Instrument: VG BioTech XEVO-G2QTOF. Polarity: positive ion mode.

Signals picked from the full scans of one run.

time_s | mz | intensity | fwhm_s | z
307 | 451.168 | 7.2e1 | 3 | -
307 | 632.218 | 6.0e3 | 3 | 1
307 | 483.203 | 4.2e2 | 4 | 1
307 | 511.194 | 2.5e2 | 3 | -
308 | 634.214 | 6.9e2 | 3 | -
308 | 512.190 | 1.4e2 | 4 | -
308 | 484.218 | 8.1e1 | 2 | -
317 | 457.153 | 4.9e1 | 5 | -
319 | 591.154 | 4.5e2 | 6 | 1
320 | 493.184 | 3.3e2 | 6 | 1
320 | 475.179 | 1.3e2 | 5 | -
320 | 465.189 | 1.0e2 | 4 | -
320 | 494.202 | 1.0e2 | 4 | -
320 | 493.193 | 2.4e2 | 6 | -
320 | 451.184 | 1.6e2 | 6 | -
321 | 465.196 | 6.0e1 | 4 | -
323 | 493.175 | 5.9e1 | 1 | -
332 | 481.205 | 4.2e1 | 3 | -
332 | 529.211 | 4.2e1 | 2 | -
332 | 510.190 | 8.8e1 | 2 | -
333 | 527.186 | 8.2e2 | 3 | -
333 | 527.192 | 9.1e2 | 3 | 1
334 | 528.210 | 1.6e2 | 2 | -
334 | 429.165 | 2.4e1 | 2 | -
338 | 675.228 | 2.2e2 | 2 | -
338 | 475.176 | 1.2e2 | 2 | -
338 | 656.224 | 8.2e1 | 2 | 1
338 | 676.245 | 7.6e1 | 1 | -
338 | 122.030 | 7.1e1 | 2 | -
338 | 457.164 | 4.8e1 | 2 | -
339 | 493.186 | 1.9e2 | 2 | -
339 | 674.262 | 1.0e2 | 2 | -
343 | 636.326 | 1.8e2 | 1 | -
343 | 437.260 | 3.7e1 | 2 | -
350 | 494.190 | 5.8e1 | 2 | -
350 | 610.176 | 1.6e2 | 8 | -
350 | 485.192 | 3.5e1 | 7 | -
351 | 483.202 | 1.3e3 | 7 | 1
351 | 465.191 | 1.6e2 | 8 | -
352 | 493.181 | 9.7e1 | 7 | -
